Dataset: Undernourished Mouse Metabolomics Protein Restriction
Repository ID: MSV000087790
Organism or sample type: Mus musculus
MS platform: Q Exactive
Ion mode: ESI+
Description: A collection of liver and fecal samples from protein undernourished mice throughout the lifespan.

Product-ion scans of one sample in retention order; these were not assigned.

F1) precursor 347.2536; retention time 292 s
| m/z | rel. int. |
|---|---|
| 67.056 | 49 |
| 71.051 | 38 |
| 79.057 | 36 |
| 81.072 | 56 |
| 93.073 | 36 |
| 95.088 | 34 |
| 99.084 | 37 |
| 123.084 | 43 |
| 275.209 | 68 |
| 293.220 | 100 |

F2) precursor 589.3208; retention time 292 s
| m/z | rel. int. |
|---|---|
| 136.080 | 17 |
| 164.076 | 20 |
| 211.130 | 9 |
| 225.146 | 5 |
| 333.193 | 5 |
| 343.175 | 100 |
| 346.201 | 5 |
| 464.230 | 7 |
| 465.238 | 5 |
| 589.319 | 57 |

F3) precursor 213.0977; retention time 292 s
| m/z | rel. int. |
|---|---|
| 67.056 | 10 |
| 71.051 | 10 |
| 81.072 | 10 |
| 88.078 | 12 |
| 91.057 | 55 |
| 107.052 | 19 |
| 107.089 | 11 |
| 119.053 | 100 |
| 167.090 | 10 |
| 213.098 | 51 |

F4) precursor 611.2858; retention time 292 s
| m/z | rel. int. |
|---|---|
| 126.026 | 71 |
| 208.070 | 22 |
| 227.149 | 16 |
| 317.235 | 17 |
| 335.247 | 59 |
| 460.264 | 40 |
| 478.277 | 100 |
| 496.284 | 28 |
| 514.299 | 62 |
| 531.326 | 19 |

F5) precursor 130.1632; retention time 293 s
| m/z | rel. int. |
|---|---|
| 57.072 | 7 |
| 74.026 | 10 |
| 74.099 | 11 |
| 78.001 | 3 |
| 84.083 | 4 |
| 87.007 | 11 |
| 88.115 | 46 |
| 89.942 | 2 |
| 113.968 | 3 |
| 130.163 | 100 |

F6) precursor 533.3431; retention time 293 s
| m/z | rel. int. |
|---|---|
| 107.089 | 15 |
| 119.089 | 13 |
| 126.026 | 100 |
| 133.105 | 13 |
| 159.122 | 18 |
| 209.139 | 14 |
| 337.260 | 26 |
| 395.209 | 15 |
| 462.280 | 69 |
| 480.291 | 71 |

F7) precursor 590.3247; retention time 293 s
| m/z | rel. int. |
|---|---|
| 136.080 | 22 |
| 164.075 | 25 |
| 180.107 | 10 |
| 211.129 | 6 |
| 225.145 | 8 |
| 343.175 | 100 |
| 344.179 | 42 |
| 465.236 | 6 |
| 466.247 | 6 |
| 590.322 | 37 |

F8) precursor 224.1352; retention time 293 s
| m/z | rel. int. |
|---|---|
| 58.067 | 16 |
| 60.083 | 11 |
| 79.057 | 20 |
| 91.057 | 20 |
| 93.073 | 74 |
| 113.967 | 5 |
| 119.053 | 7 |
| 121.068 | 20 |
| 165.060 | 37 |
| 224.135 | 100 |

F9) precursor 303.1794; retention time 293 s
| m/z | rel. int. |
|---|---|
| 79.057 | 3 |
| 96.084 | 5 |
| 107.052 | 8 |
| 120.084 | 10 |
| 121.092 | 5 |
| 124.080 | 31 |
| 138.096 | 8 |
| 180.107 | 100 |
| 257.136 | 5 |
| 303.179 | 6 |

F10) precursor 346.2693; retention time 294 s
| m/z | rel. int. |
|---|---|
| 60.046 | 100 |
| 67.056 | 17 |
| 81.072 | 18 |
| 93.073 | 12 |
| 95.088 | 16 |
| 202.023 | 13 |
| 275.208 | 19 |
| 293.221 | 16 |
| 328.131 | 17 |
| 346.270 | 32 |

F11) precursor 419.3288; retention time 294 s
| m/z | rel. int. |
|---|---|
| 57.072 | 68 |
| 67.056 | 5 |
| 71.088 | 100 |
| 81.072 | 6 |
| 85.104 | 59 |
| 86.996 | 4 |
| 127.152 | 5 |
| 129.900 | 5 |
| 149.028 | 95 |
| 236.918 | 4 |

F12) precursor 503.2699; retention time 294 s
| m/z | rel. int. |
|---|---|
| 107.052 | 21 |
| 138.096 | 22 |
| 154.091 | 5 |
| 212.114 | 4 |
| 254.125 | 8 |
| 260.136 | 5 |
| 272.136 | 100 |
| 366.181 | 23 |
| 503.270 | 8 |

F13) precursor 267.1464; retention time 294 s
| m/z | rel. int. |
|---|---|
| 69.036 | 8 |
| 95.052 | 6 |
| 105.037 | 61 |
| 105.073 | 7 |
| 107.052 | 100 |
| 121.068 | 7 |
| 133.069 | 24 |
| 147.085 | 18 |
| 159.085 | 15 |
| 267.146 | 29 |

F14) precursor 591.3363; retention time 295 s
| m/z | rel. int. |
|---|---|
| 136.080 | 20 |
| 164.076 | 19 |
| 180.108 | 4 |
| 211.129 | 8 |
| 225.145 | 7 |
| 283.153 | 4 |
| 343.175 | 100 |
| 466.248 | 5 |
| 467.255 | 4 |
| 591.335 | 37 |

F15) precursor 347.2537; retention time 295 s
| m/z | rel. int. |
|---|---|
| 67.056 | 55 |
| 71.051 | 43 |
| 81.072 | 73 |
| 93.073 | 52 |
| 95.088 | 60 |
| 107.089 | 47 |
| 109.068 | 52 |
| 123.084 | 57 |
| 275.209 | 90 |
| 293.220 | 100 |

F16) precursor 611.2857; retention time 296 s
| m/z | rel. int. |
|---|---|
| 126.026 | 100 |
| 208.070 | 23 |
| 209.138 | 18 |
| 235.155 | 18 |
| 335.247 | 57 |
| 460.265 | 43 |
| 478.277 | 92 |
| 496.289 | 25 |
| 514.299 | 66 |
| 531.329 | 20 |

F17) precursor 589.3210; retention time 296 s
| m/z | rel. int. |
|---|---|
| 136.080 | 14 |
| 164.075 | 15 |
| 211.130 | 5 |
| 225.147 | 4 |
| 283.151 | 5 |
| 343.175 | 100 |
| 346.202 | 4 |
| 464.233 | 7 |
| 465.239 | 5 |
| 589.320 | 42 |

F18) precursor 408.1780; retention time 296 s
| m/z | rel. int. |
|---|---|
| 69.036 | 9 |
| 105.037 | 100 |
| 107.052 | 31 |
| 127.043 | 8 |
| 231.072 | 3 |
| 249.083 | 3 |
| 267.094 | 23 |

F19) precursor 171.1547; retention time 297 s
| m/z | rel. int. |
|---|---|
| 55.056 | 24 |
| 72.047 | 97 |
| 83.088 | 28 |
| 89.074 | 90 |
| 89.943 | 10 |
| 111.084 | 15 |
| 125.100 | 10 |
| 130.971 | 8 |
| 148.982 | 17 |
| 171.155 | 100 |

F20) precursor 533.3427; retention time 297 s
| m/z | rel. int. |
|---|---|
| 81.072 | 13 |
| 105.073 | 13 |
| 126.026 | 100 |
| 145.106 | 13 |
| 147.121 | 14 |
| 159.122 | 14 |
| 337.262 | 22 |
| 462.281 | 66 |
| 480.292 | 72 |
| 498.301 | 14 |

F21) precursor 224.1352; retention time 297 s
| m/z | rel. int. |
|---|---|
| 58.067 | 15 |
| 60.083 | 8 |
| 79.057 | 22 |
| 91.057 | 17 |
| 93.073 | 66 |
| 95.052 | 4 |
| 119.053 | 9 |
| 121.069 | 22 |
| 165.060 | 34 |
| 224.135 | 100 |

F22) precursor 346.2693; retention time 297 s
| m/z | rel. int. |
|---|---|
| 60.046 | 100 |
| 67.056 | 14 |
| 81.072 | 17 |
| 93.073 | 12 |
| 95.088 | 12 |
| 109.105 | 12 |
| 119.089 | 12 |
| 275.209 | 37 |
| 293.220 | 13 |
| 346.269 | 28 |

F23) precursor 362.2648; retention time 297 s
| m/z | rel. int. |
|---|---|
| 67.056 | 61 |
| 69.072 | 42 |
| 79.057 | 56 |
| 81.072 | 95 |
| 93.073 | 53 |
| 95.088 | 45 |
| 107.089 | 42 |
| 109.068 | 40 |
| 291.204 | 100 |
| 309.215 | 69 |

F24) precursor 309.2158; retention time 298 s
| m/z | rel. int. |
|---|---|
| 57.035 | 37 |
| 67.056 | 40 |
| 79.057 | 45 |
| 81.072 | 100 |
| 93.073 | 42 |
| 109.068 | 48 |
| 123.085 | 33 |
| 273.193 | 45 |
| 291.203 | 70 |
| 309.214 | 43 |

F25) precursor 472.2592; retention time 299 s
| m/z | rel. int. |
|---|---|
| 108.048 | 8 |
| 120.084 | 4 |
| 124.080 | 11 |
| 138.096 | 8 |
| 168.071 | 6 |
| 180.107 | 100 |
| 303.180 | 22 |
| 347.171 | 28 |
| 472.258 | 8 |

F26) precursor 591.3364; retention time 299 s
| m/z | rel. int. |
|---|---|
| 136.080 | 15 |
| 164.076 | 15 |
| 180.108 | 3 |
| 211.130 | 6 |
| 225.145 | 5 |
| 283.152 | 3 |
| 343.175 | 100 |
| 466.247 | 5 |
| 467.255 | 4 |
| 591.335 | 46 |

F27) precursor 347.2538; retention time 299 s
| m/z | rel. int. |
|---|---|
| 67.056 | 41 |
| 81.072 | 72 |
| 93.073 | 43 |
| 95.088 | 44 |
| 99.084 | 39 |
| 105.073 | 38 |
| 109.068 | 41 |
| 123.084 | 39 |
| 275.209 | 72 |
| 293.220 | 100 |

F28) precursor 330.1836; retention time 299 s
| m/z | rel. int. |
|---|---|
| 67.056 | 32 |
| 79.057 | 28 |
| 81.072 | 38 |
| 93.073 | 43 |
| 95.088 | 51 |
| 107.089 | 100 |
| 109.105 | 37 |
| 121.105 | 62 |
| 149.137 | 68 |
| 205.165 | 70 |

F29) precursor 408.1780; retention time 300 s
| m/z | rel. int. |
|---|---|
| 69.036 | 8 |
| 105.037 | 100 |
| 107.052 | 30 |
| 127.043 | 7 |
| 231.072 | 4 |
| 249.083 | 4 |
| 267.094 | 25 |

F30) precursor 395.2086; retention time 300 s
| m/z | rel. int. |
|---|---|
| 96.084 | 6 |
| 120.084 | 16 |
| 124.080 | 21 |
| 198.097 | 16 |
| 212.113 | 31 |
| 226.129 | 37 |
| 254.126 | 6 |
| 271.128 | 100 |
| 272.136 | 60 |
| 395.208 | 84 |

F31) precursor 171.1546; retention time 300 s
| m/z | rel. int. |
|---|---|
| 55.056 | 24 |
| 72.047 | 100 |
| 83.088 | 24 |
| 89.074 | 75 |
| 107.089 | 6 |
| 111.084 | 9 |
| 125.100 | 9 |
| 130.970 | 6 |
| 148.981 | 13 |
| 171.155 | 81 |

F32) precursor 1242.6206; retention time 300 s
| m/z | rel. int. |
|---|---|
| 119.089 | 18 |
| 126.026 | 100 |
| 159.121 | 15 |
| 199.154 | 22 |
| 209.139 | 27 |
| 213.170 | 16 |
| 227.151 | 19 |
| 319.252 | 22 |
| 337.263 | 38 |
| 462.281 | 52 |

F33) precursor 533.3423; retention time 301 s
| m/z | rel. int. |
|---|---|
| 81.072 | 10 |
| 95.088 | 10 |
| 119.089 | 12 |
| 126.026 | 100 |
| 159.122 | 13 |
| 209.139 | 11 |
| 337.263 | 27 |
| 462.281 | 81 |
| 480.292 | 77 |
| 498.303 | 14 |

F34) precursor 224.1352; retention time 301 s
| m/z | rel. int. |
|---|---|
| 58.067 | 14 |
| 60.083 | 6 |
| 79.057 | 21 |
| 91.057 | 15 |
| 93.073 | 68 |
| 95.052 | 4 |
| 119.053 | 8 |
| 121.069 | 21 |
| 165.060 | 38 |
| 224.135 | 100 |

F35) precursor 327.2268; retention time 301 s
| m/z | rel. int. |
|---|---|
| 55.056 | 26 |
| 67.056 | 29 |
| 81.072 | 46 |
| 93.073 | 25 |
| 95.088 | 28 |
| 97.068 | 23 |
| 119.089 | 26 |
| 123.084 | 33 |
| 273.193 | 27 |
| 291.205 | 100 |

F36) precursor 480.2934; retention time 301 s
| m/z | rel. int. |
|---|---|
| 81.072 | 13 |
| 95.088 | 13 |
| 105.073 | 16 |
| 107.089 | 13 |
| 126.026 | 100 |
| 133.105 | 15 |
| 159.122 | 14 |
| 337.263 | 20 |
| 462.281 | 47 |
| 480.292 | 16 |

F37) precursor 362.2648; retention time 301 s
| m/z | rel. int. |
|---|---|
| 67.056 | 27 |
| 69.072 | 25 |
| 79.057 | 28 |
| 81.072 | 46 |
| 93.073 | 26 |
| 95.089 | 27 |
| 97.068 | 28 |
| 123.084 | 41 |
| 291.204 | 100 |
| 309.214 | 31 |

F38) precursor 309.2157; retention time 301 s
| m/z | rel. int. |
|---|---|
| 57.035 | 29 |
| 67.056 | 38 |
| 79.057 | 38 |
| 81.072 | 100 |
| 93.073 | 36 |
| 95.088 | 31 |
| 107.089 | 35 |
| 123.084 | 32 |
| 273.193 | 39 |
| 291.203 | 73 |

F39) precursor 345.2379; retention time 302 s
| m/z | rel. int. |
|---|---|
| 57.035 | 14 |
| 67.056 | 23 |
| 81.072 | 22 |
| 93.073 | 17 |
| 95.089 | 29 |
| 99.083 | 14 |
| 109.068 | 16 |
| 123.084 | 45 |
| 149.101 | 19 |
| 291.204 | 100 |

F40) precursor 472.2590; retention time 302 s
| m/z | rel. int. |
|---|---|
| 108.048 | 7 |
| 120.085 | 3 |
| 124.079 | 10 |
| 138.096 | 8 |
| 168.071 | 7 |
| 180.107 | 100 |
| 303.179 | 18 |
| 347.170 | 26 |
| 472.258 | 8 |

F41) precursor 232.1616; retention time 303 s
| m/z | rel. int. |
|---|---|
| 55.056 | 7 |
| 57.035 | 9 |
| 69.072 | 7 |
| 79.057 | 7 |
| 95.088 | 17 |
| 97.068 | 100 |
| 99.047 | 31 |
| 101.063 | 12 |
| 123.084 | 18 |
| 137.101 | 10 |

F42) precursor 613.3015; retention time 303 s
| m/z | rel. int. |
|---|---|
| 126.026 | 76 |
| 208.070 | 15 |
| 209.139 | 25 |
| 227.150 | 17 |
| 319.252 | 21 |
| 337.262 | 33 |
| 462.281 | 100 |
| 480.292 | 55 |
| 498.304 | 42 |
| 516.314 | 21 |

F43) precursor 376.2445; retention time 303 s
| m/z | rel. int. |
|---|---|
| 55.056 | 28 |
| 81.072 | 32 |
| 95.052 | 43 |
| 97.068 | 93 |
| 99.047 | 100 |
| 115.079 | 30 |
| 123.084 | 36 |
| 157.091 | 47 |
| 305.183 | 28 |
| 323.194 | 41 |

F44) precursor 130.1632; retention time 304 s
| m/z | rel. int. |
|---|---|
| 57.072 | 8 |
| 74.026 | 11 |
| 74.099 | 13 |
| 78.001 | 3 |
| 84.083 | 5 |
| 85.067 | 3 |
| 87.007 | 19 |
| 88.115 | 49 |
| 113.967 | 5 |
| 130.163 | 100 |

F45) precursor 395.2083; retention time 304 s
| m/z | rel. int. |
|---|---|
| 120.084 | 16 |
| 124.079 | 25 |
| 198.097 | 20 |
| 212.113 | 32 |
| 226.129 | 39 |
| 254.125 | 7 |
| 270.121 | 5 |
| 271.128 | 100 |
| 272.136 | 62 |
| 395.208 | 88 |

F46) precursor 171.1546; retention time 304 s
| m/z | rel. int. |
|---|---|
| 55.056 | 33 |
| 72.047 | 100 |
| 83.088 | 34 |
| 89.074 | 85 |
| 89.942 | 9 |
| 93.073 | 8 |
| 111.084 | 10 |
| 125.100 | 8 |
| 148.982 | 14 |
| 171.154 | 93 |

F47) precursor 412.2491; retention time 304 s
| m/z | rel. int. |
|---|---|
| 55.056 | 29 |
| 67.056 | 74 |
| 81.072 | 79 |
| 95.088 | 70 |
| 97.104 | 54 |
| 107.089 | 28 |
| 125.100 | 45 |
| 189.118 | 57 |
| 277.224 | 92 |
| 279.240 | 100 |

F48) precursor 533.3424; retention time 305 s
| m/z | rel. int. |
|---|---|
| 105.073 | 10 |
| 126.026 | 100 |
| 147.121 | 9 |
| 159.122 | 17 |
| 161.137 | 10 |
| 319.252 | 10 |
| 337.262 | 17 |
| 462.281 | 51 |
| 480.292 | 78 |
| 498.304 | 10 |

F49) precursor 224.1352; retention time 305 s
| m/z | rel. int. |
|---|---|
| 58.067 | 13 |
| 60.083 | 6 |
| 79.057 | 23 |
| 91.057 | 16 |
| 93.073 | 64 |
| 95.052 | 5 |
| 119.053 | 7 |
| 121.069 | 21 |
| 165.060 | 38 |
| 224.135 | 100 |

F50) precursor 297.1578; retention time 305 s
| m/z | rel. int. |
|---|---|
| 105.073 | 19 |
| 107.052 | 64 |
| 133.069 | 100 |
| 177.097 | 5 |
| 191.112 | 7 |

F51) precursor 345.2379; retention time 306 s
| m/z | rel. int. |
|---|---|
| 67.056 | 21 |
| 81.072 | 18 |
| 95.088 | 22 |
| 99.083 | 18 |
| 105.073 | 18 |
| 107.089 | 18 |
| 121.105 | 18 |
| 123.084 | 48 |
| 149.101 | 19 |
| 291.204 | 100 |

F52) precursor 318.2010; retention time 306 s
| m/z | rel. int. |
|---|---|
| 55.056 | 10 |
| 95.089 | 18 |
| 97.068 | 66 |
| 99.047 | 100 |
| 101.063 | 22 |
| 109.068 | 10 |
| 115.079 | 29 |
| 123.084 | 16 |
| 157.091 | 43 |
| 318.200 | 15 |

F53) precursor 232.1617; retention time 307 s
| m/z | rel. int. |
|---|---|
| 59.051 | 8 |
| 69.072 | 8 |
| 79.057 | 7 |
| 95.088 | 17 |
| 97.068 | 100 |
| 99.047 | 27 |
| 101.063 | 14 |
| 109.104 | 8 |
| 123.084 | 14 |
| 137.100 | 7 |

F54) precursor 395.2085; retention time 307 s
| m/z | rel. int. |
|---|---|
| 120.084 | 16 |
| 124.080 | 26 |
| 198.097 | 19 |
| 212.113 | 36 |
| 226.129 | 44 |
| 254.125 | 8 |
| 270.120 | 7 |
| 271.128 | 99 |
| 272.136 | 64 |
| 395.208 | 100 |

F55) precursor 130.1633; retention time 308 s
| m/z | rel. int. |
|---|---|
| 57.072 | 10 |
| 74.026 | 8 |
| 74.099 | 13 |
| 78.001 | 5 |
| 84.083 | 3 |
| 86.099 | 3 |
| 87.007 | 14 |
| 88.115 | 51 |
| 89.943 | 3 |
| 130.163 | 100 |

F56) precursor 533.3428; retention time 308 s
| m/z | rel. int. |
|---|---|
| 81.072 | 11 |
| 95.088 | 11 |
| 105.073 | 11 |
| 126.026 | 100 |
| 159.122 | 14 |
| 161.137 | 11 |
| 199.154 | 11 |
| 337.262 | 21 |
| 462.281 | 65 |
| 480.292 | 79 |

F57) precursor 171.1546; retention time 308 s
| m/z | rel. int. |
|---|---|
| 55.056 | 26 |
| 72.047 | 98 |
| 83.088 | 31 |
| 89.074 | 94 |
| 89.942 | 9 |
| 111.084 | 13 |
| 125.100 | 9 |
| 130.970 | 10 |
| 148.982 | 11 |
| 171.154 | 100 |

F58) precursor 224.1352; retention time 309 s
| m/z | rel. int. |
|---|---|
| 58.067 | 14 |
| 60.083 | 7 |
| 79.057 | 22 |
| 91.057 | 17 |
| 93.073 | 67 |
| 95.052 | 4 |
| 119.053 | 7 |
| 121.069 | 20 |
| 165.060 | 36 |
| 224.135 | 100 |

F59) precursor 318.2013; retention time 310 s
| m/z | rel. int. |
|---|---|
| 95.088 | 24 |
| 97.068 | 99 |
| 99.047 | 100 |
| 101.063 | 67 |
| 109.105 | 18 |
| 115.079 | 49 |
| 123.084 | 19 |
| 137.100 | 16 |
| 157.091 | 41 |
| 318.201 | 17 |

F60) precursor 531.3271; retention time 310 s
| m/z | rel. int. |
|---|---|
| 107.089 | 10 |
| 108.015 | 9 |
| 126.026 | 100 |
| 145.105 | 10 |
| 335.248 | 15 |
| 353.258 | 10 |
| 460.264 | 15 |
| 478.276 | 43 |
| 496.289 | 41 |
| 514.295 | 9 |

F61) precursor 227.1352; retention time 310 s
| m/z | rel. int. |
|---|---|
| 79.057 | 24 |
| 81.072 | 29 |
| 93.073 | 30 |
| 95.088 | 45 |
| 107.089 | 34 |
| 123.084 | 20 |
| 135.121 | 48 |
| 145.106 | 26 |
| 163.117 | 63 |
| 227.135 | 100 |

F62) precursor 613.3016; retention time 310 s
| m/z | rel. int. |
|---|---|
| 126.026 | 67 |
| 157.106 | 15 |
| 209.139 | 22 |
| 227.150 | 18 |
| 319.252 | 18 |
| 337.262 | 39 |
| 462.281 | 100 |
| 480.292 | 61 |
| 498.303 | 47 |
| 516.314 | 19 |

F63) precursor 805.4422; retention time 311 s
| m/z | rel. int. |
|---|---|
| 124.079 | 11 |
| 138.096 | 10 |
| 164.076 | 11 |
| 180.107 | 100 |
| 272.136 | 38 |
| 303.179 | 31 |
| 343.175 | 44 |
| 344.182 | 16 |
| 468.263 | 9 |
| 668.355 | 13 |

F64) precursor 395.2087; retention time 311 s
| m/z | rel. int. |
|---|---|
| 120.084 | 15 |
| 124.080 | 26 |
| 198.097 | 17 |
| 212.114 | 39 |
| 226.129 | 38 |
| 254.126 | 5 |
| 270.121 | 9 |
| 271.128 | 100 |
| 272.136 | 69 |
| 395.208 | 95 |

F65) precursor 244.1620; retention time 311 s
| m/z | rel. int. |
|---|---|
| 81.072 | 14 |
| 95.088 | 17 |
| 109.068 | 22 |
| 121.105 | 15 |
| 123.084 | 15 |
| 135.121 | 26 |
| 145.105 | 14 |
| 163.117 | 35 |
| 169.091 | 65 |
| 227.135 | 100 |

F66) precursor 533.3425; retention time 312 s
| m/z | rel. int. |
|---|---|
| 107.089 | 12 |
| 119.089 | 10 |
| 126.026 | 100 |
| 147.121 | 12 |
| 159.122 | 15 |
| 319.251 | 10 |
| 337.262 | 16 |
| 462.281 | 60 |
| 480.292 | 68 |
| 498.304 | 11 |

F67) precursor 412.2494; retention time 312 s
| m/z | rel. int. |
|---|---|
| 67.056 | 70 |
| 81.072 | 93 |
| 93.073 | 20 |
| 95.088 | 71 |
| 99.083 | 25 |
| 109.105 | 26 |
| 189.118 | 19 |
| 277.224 | 65 |
| 279.241 | 100 |
| 295.236 | 34 |

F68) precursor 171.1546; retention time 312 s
| m/z | rel. int. |
|---|---|
| 55.056 | 26 |
| 72.047 | 100 |
| 83.088 | 36 |
| 89.074 | 90 |
| 89.942 | 6 |
| 100.115 | 8 |
| 111.084 | 15 |
| 125.100 | 8 |
| 148.982 | 11 |
| 171.154 | 89 |

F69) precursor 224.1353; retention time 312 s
| m/z | rel. int. |
|---|---|
| 58.067 | 15 |
| 60.083 | 6 |
| 79.057 | 25 |
| 91.057 | 20 |
| 93.073 | 64 |
| 113.967 | 5 |
| 119.053 | 8 |
| 121.069 | 22 |
| 165.060 | 41 |
| 224.135 | 100 |

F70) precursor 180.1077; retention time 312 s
| m/z | rel. int. |
|---|---|
| 66.004 | 1 |
| 106.068 | 2 |
| 107.076 | 3 |
| 108.084 | 1 |
| 120.084 | 29 |
| 121.092 | 27 |
| 134.100 | 2 |
| 138.096 | 2 |
| 162.096 | 8 |
| 180.107 | 100 |

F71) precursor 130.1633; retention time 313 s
| m/z | rel. int. |
|---|---|
| 57.072 | 8 |
| 70.067 | 2 |
| 74.026 | 10 |
| 74.099 | 11 |
| 78.001 | 4 |
| 84.083 | 5 |
| 87.007 | 12 |
| 88.115 | 50 |
| 113.967 | 4 |
| 130.163 | 100 |

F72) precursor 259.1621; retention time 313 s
| m/z | rel. int. |
|---|---|
| 55.056 | 86 |
| 57.035 | 26 |
| 67.056 | 29 |
| 83.088 | 47 |
| 97.104 | 86 |
| 107.089 | 32 |
| 125.100 | 100 |
| 189.118 | 50 |
| 203.134 | 55 |
| 259.161 | 79 |

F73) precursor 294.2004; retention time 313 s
| m/z | rel. int. |
|---|---|
| 55.056 | 32 |
| 83.088 | 22 |
| 97.104 | 64 |
| 107.089 | 21 |
| 125.100 | 67 |
| 135.085 | 14 |
| 189.118 | 12 |
| 203.134 | 47 |
| 227.135 | 20 |
| 259.162 | 100 |

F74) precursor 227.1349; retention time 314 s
| m/z | rel. int. |
|---|---|
| 79.057 | 25 |
| 81.072 | 21 |
| 93.073 | 37 |
| 95.089 | 35 |
| 107.089 | 27 |
| 135.121 | 42 |
| 145.106 | 20 |
| 163.117 | 66 |
| 181.128 | 22 |
| 227.135 | 100 |

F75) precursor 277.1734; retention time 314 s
| m/z | rel. int. |
|---|---|
| 55.056 | 65 |
| 79.057 | 25 |
| 83.088 | 48 |
| 97.104 | 100 |
| 107.089 | 37 |
| 125.100 | 99 |
| 189.118 | 27 |
| 203.134 | 80 |
| 227.135 | 28 |
| 259.162 | 63 |

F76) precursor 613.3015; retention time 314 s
| m/z | rel. int. |
|---|---|
| 126.026 | 69 |
| 208.070 | 15 |
| 209.139 | 22 |
| 227.150 | 17 |
| 319.252 | 20 |
| 337.262 | 31 |
| 462.281 | 100 |
| 480.292 | 57 |
| 498.303 | 40 |
| 516.315 | 14 |

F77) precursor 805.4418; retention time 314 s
| m/z | rel. int. |
|---|---|
| 124.080 | 12 |
| 138.095 | 9 |
| 164.075 | 9 |
| 180.107 | 100 |
| 272.136 | 34 |
| 303.180 | 30 |
| 343.175 | 43 |
| 344.183 | 16 |
| 468.263 | 9 |
| 668.353 | 12 |

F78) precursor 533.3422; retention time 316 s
| m/z | rel. int. |
|---|---|
| 81.072 | 14 |
| 105.073 | 12 |
| 107.089 | 12 |
| 126.026 | 100 |
| 145.105 | 11 |
| 159.122 | 18 |
| 319.251 | 12 |
| 337.262 | 20 |
| 462.281 | 71 |
| 480.292 | 77 |

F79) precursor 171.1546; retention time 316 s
| m/z | rel. int. |
|---|---|
| 55.056 | 28 |
| 72.047 | 100 |
| 83.088 | 28 |
| 89.074 | 90 |
| 100.115 | 6 |
| 107.089 | 6 |
| 109.104 | 6 |
| 111.084 | 10 |
| 130.970 | 6 |
| 171.154 | 95 |

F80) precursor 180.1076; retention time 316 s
| m/z | rel. int. |
|---|---|
| 106.068 | 1 |
| 107.076 | 4 |
| 120.084 | 34 |
| 121.092 | 26 |
| 134.101 | 2 |
| 138.096 | 1 |
| 162.096 | 8 |
| 180.107 | 100 |

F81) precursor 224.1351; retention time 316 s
| m/z | rel. int. |
|---|---|
| 58.067 | 12 |
| 60.083 | 9 |
| 79.057 | 22 |
| 91.057 | 20 |
| 93.073 | 75 |
| 105.048 | 6 |
| 119.053 | 10 |
| 121.069 | 25 |
| 165.060 | 42 |
| 224.135 | 100 |

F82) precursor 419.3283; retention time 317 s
| m/z | rel. int. |
|---|---|
| 55.056 | 6 |
| 57.072 | 59 |
| 71.088 | 100 |
| 79.057 | 7 |
| 81.072 | 9 |
| 85.104 | 58 |
| 127.152 | 8 |
| 149.028 | 98 |
| 167.039 | 6 |
| 313.190 | 6 |

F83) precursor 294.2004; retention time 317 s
| m/z | rel. int. |
|---|---|
| 55.056 | 41 |
| 67.056 | 15 |
| 79.057 | 16 |
| 83.088 | 28 |
| 97.104 | 75 |
| 107.089 | 23 |
| 125.100 | 73 |
| 203.134 | 57 |
| 227.135 | 16 |
| 259.162 | 100 |

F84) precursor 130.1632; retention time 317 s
| m/z | rel. int. |
|---|---|
| 57.072 | 8 |
| 74.026 | 9 |
| 74.099 | 9 |
| 78.001 | 5 |
| 84.083 | 3 |
| 87.007 | 14 |
| 88.115 | 39 |
| 96.012 | 2 |
| 113.967 | 2 |
| 130.163 | 100 |

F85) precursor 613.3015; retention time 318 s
| m/z | rel. int. |
|---|---|
| 126.026 | 81 |
| 159.122 | 17 |
| 209.139 | 28 |
| 227.150 | 19 |
| 319.252 | 22 |
| 337.262 | 37 |
| 462.281 | 100 |
| 480.292 | 54 |
| 498.303 | 40 |
| 516.314 | 19 |

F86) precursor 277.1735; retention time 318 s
| m/z | rel. int. |
|---|---|
| 55.056 | 69 |
| 81.072 | 29 |
| 83.088 | 42 |
| 97.104 | 100 |
| 107.089 | 40 |
| 125.100 | 98 |
| 135.085 | 26 |
| 189.118 | 28 |
| 203.134 | 81 |
| 259.162 | 62 |

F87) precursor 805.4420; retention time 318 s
| m/z | rel. int. |
|---|---|
| 124.079 | 12 |
| 136.080 | 9 |
| 164.075 | 14 |
| 180.107 | 100 |
| 272.136 | 42 |
| 303.179 | 40 |
| 343.175 | 46 |
| 344.183 | 14 |
| 468.263 | 14 |
| 668.351 | 16 |

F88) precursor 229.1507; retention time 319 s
| m/z | rel. int. |
|---|---|
| 81.072 | 50 |
| 91.057 | 26 |
| 105.073 | 23 |
| 119.089 | 27 |
| 123.121 | 24 |
| 147.121 | 89 |
| 157.106 | 20 |
| 165.133 | 39 |
| 175.117 | 20 |
| 229.150 | 100 |

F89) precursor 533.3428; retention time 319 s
| m/z | rel. int. |
|---|---|
| 81.072 | 17 |
| 105.073 | 14 |
| 119.089 | 14 |
| 126.026 | 100 |
| 159.122 | 15 |
| 199.154 | 13 |
| 337.263 | 26 |
| 462.281 | 74 |
| 480.293 | 78 |
| 498.302 | 19 |

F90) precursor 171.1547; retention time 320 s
| m/z | rel. int. |
|---|---|
| 55.056 | 24 |
| 72.047 | 100 |
| 83.088 | 35 |
| 89.074 | 76 |
| 107.089 | 10 |
| 109.105 | 14 |
| 111.084 | 18 |
| 125.100 | 10 |
| 148.982 | 13 |
| 171.154 | 93 |

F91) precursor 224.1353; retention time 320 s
| m/z | rel. int. |
|---|---|
| 58.067 | 12 |
| 60.083 | 8 |
| 79.057 | 24 |
| 91.057 | 20 |
| 93.073 | 66 |
| 95.052 | 4 |
| 119.053 | 6 |
| 121.069 | 18 |
| 165.060 | 34 |
| 224.135 | 100 |

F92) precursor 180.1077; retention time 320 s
| m/z | rel. int. |
|---|---|
| 107.076 | 3 |
| 120.085 | 40 |
| 121.092 | 21 |
| 134.100 | 2 |
| 138.095 | 2 |
| 162.096 | 9 |
| 180.107 | 100 |

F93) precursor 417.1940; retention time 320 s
| m/z | rel. int. |
|---|---|
| 79.057 | 9 |
| 107.052 | 100 |
| 130.069 | 86 |
| 146.065 | 15 |
| 188.077 | 26 |
| 234.099 | 26 |
| 236.114 | 19 |
| 294.121 | 85 |
| 311.148 | 49 |
| 400.166 | 35 |

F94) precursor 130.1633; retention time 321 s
| m/z | rel. int. |
|---|---|
| 57.072 | 9 |
| 74.026 | 7 |
| 74.099 | 10 |
| 78.001 | 3 |
| 84.047 | 2 |
| 84.083 | 3 |
| 87.007 | 20 |
| 88.115 | 53 |
| 120.916 | 2 |
| 130.163 | 100 |

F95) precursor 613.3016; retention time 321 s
| m/z | rel. int. |
|---|---|
| 126.026 | 69 |
| 199.154 | 15 |
| 209.139 | 22 |
| 227.150 | 16 |
| 319.251 | 20 |
| 337.262 | 32 |
| 462.281 | 100 |
| 480.292 | 58 |
| 498.303 | 39 |
| 516.315 | 17 |

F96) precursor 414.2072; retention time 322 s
| m/z | rel. int. |
|---|---|
| 69.072 | 6 |
| 95.088 | 9 |
| 123.084 | 8 |
| 126.026 | 30 |
| 151.080 | 100 |
| 177.096 | 5 |
| 191.112 | 17 |
| 271.177 | 7 |
| 276.135 | 5 |
| 289.188 | 11 |

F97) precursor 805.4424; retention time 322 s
| m/z | rel. int. |
|---|---|
| 124.079 | 16 |
| 164.075 | 13 |
| 180.107 | 100 |
| 272.137 | 30 |
| 303.179 | 42 |
| 343.175 | 53 |
| 344.182 | 15 |
| 468.265 | 9 |
| 593.351 | 9 |
| 668.353 | 11 |

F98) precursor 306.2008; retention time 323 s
| m/z | rel. int. |
|---|---|
| 67.056 | 17 |
| 69.072 | 12 |
| 81.072 | 11 |
| 97.068 | 30 |
| 101.063 | 24 |
| 111.084 | 14 |
| 113.063 | 100 |
| 180.108 | 18 |
| 181.111 | 15 |
| 229.150 | 11 |

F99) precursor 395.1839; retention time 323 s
| m/z | rel. int. |
|---|---|
| 172.092 | 7 |
| 216.083 | 7 |
| 243.095 | 100 |
| 244.103 | 10 |
| 271.129 | 4 |
| 272.137 | 3 |
| 288.130 | 77 |
| 289.138 | 15 |

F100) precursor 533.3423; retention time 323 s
| m/z | rel. int. |
|---|---|
| 81.072 | 15 |
| 105.073 | 13 |
| 107.089 | 15 |
| 126.026 | 100 |
| 147.121 | 16 |
| 159.122 | 15 |
| 337.262 | 25 |
| 462.281 | 73 |
| 480.292 | 81 |
| 498.303 | 14 |
